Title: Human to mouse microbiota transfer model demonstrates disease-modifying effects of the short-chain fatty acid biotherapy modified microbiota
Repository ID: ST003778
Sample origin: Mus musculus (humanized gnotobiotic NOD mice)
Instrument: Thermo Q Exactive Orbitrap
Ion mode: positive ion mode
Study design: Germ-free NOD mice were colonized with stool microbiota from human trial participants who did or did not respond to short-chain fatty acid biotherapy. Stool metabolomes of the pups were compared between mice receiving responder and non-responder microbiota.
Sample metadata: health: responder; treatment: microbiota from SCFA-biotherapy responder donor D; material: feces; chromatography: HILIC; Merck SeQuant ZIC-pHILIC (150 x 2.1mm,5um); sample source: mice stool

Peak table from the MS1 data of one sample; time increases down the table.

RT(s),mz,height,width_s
1269,303.169,2.4e6,23
1269,290.208,1.3e6,19
1270,340.187,2.9e6,17
1270,383.195,1.2e6,17
1270,309.129,1.1e6,20
1271,106.086,1.8e6,22
1272,331.149,2.1e6,29
1272,324.156,1.9e6,13
1272,335.173,1.8e6,25
1272,284.160,1.3e6,16
1272,286.662,1.3e6,24
1272,317.098,1.2e6,15
1273,266.162,3.4e6,13
1273,386.192,2.4e6,16
1273,425.192,2.0e6,21
1273,272.173,1.1e6,11
1274,275.151,4.6e6,16
1274,273.157,3.6e6,20
1274,230.150,2.1e6,18
1274,166.108,2.0e6,35
1274,254.648,1.5e6,10
1274,368.182,1.5e6,17
1274,274.176,1.4e6,21
1275,417.186,3.6e6,15
1275,330.166,2.1e6,11
1275,92.071,1.8e6,26
1275,296.161,1.8e6,18
1275,360.165,1.2e6,14
1276,338.171,1.1e6,23
1277,279.156,1.1e6,25
1278,303.203,2.0e6,10
1278,404.202,1.6e6,14
1279,163.108,4.1e6,14
1279,123.041,3.3e6,370
1279,291.636,2.4e6,14
1279,244.138,2.2e6,31
1279,146.166,1.7e6,81
1279,141.114,1.7e6,82
1279,442.200,1.4e6,10
1280,188.140,1.5e6,17
1280,301.166,1.3e6,13
1282,359.182,1.8e6,31
1283,416.156,2.4e6,19
1283,214.155,1.3e6,15
1284,437.140,1.5e6,16
1285,360.179,2.8e6,12
1285,294.194,1.5e6,16
1285,381.187,1.1e6,21
1285,236.176,3.2e6,42
1285,132.102,2.2e6,26
1285,191.140,1.5e6,12
1285,357.166,1.3e6,21
1286,116.071,4.9e6,13
1286,327.203,4.4e6,19
1289,182.103,4.9e6,44
1289,301.140,4.7e6,26
1289,195.113,1.8e6,32
1289,115.087,1.3e6,13
1290,259.141,1.8e6,16
1291,229.166,3.6e6,17
1291,242.162,3.0e6,13
1291,389.193,1.5e6,17
1291,194.139,1.3e6,16
1293,164.129,4.9e6,21
1293,318.178,2.4e6,14
1293,177.124,2.1e6,13
1293,341.144,1.2e6,10
1293,390.188,1.1e6,13
1294,399.189,3.6e6,17
1294,197.129,3.2e6,29
1294,315.155,2.1e6,34
1294,316.188,1.3e6,14
1294,393.188,1.2e6,27
1295,238.136,3.3e6,14
1295,186.124,2.7e6,18
1295,193.119,1.2e6,8
1296,407.129,3.8e6,15
1296,329.152,1.6e6,15
1296,406.133,1.1e6,13
1297,343.198,4.0e6,18
1297,419.215,1.1e6,15
1300,192.616,1.4e6,14
1300,423.198,1.4e6,14
1301,260.150,1.1e6,31
1302,454.204,4.2e6,23
1302,181.134,3.9e6,19
1302,144.102,3.5e6,13
1302,167.118,2.4e6,18
1302,276.156,2.3e6,52
1302,360.165,2.2e6,25
1302,122.081,2.2e6,28
1302,211.145,1.6e6,17
1302,254.150,1.5e6,14
1302,341.172,1.1e6,28
1302,162.077,4.3e6,35
1302,405.229,1.1e6,52
1304,274.140,2.2e6,30
1304,354.182,1.4e6,58
1304,377.175,1.3e6,15
1305,117.102,3.0e6,18
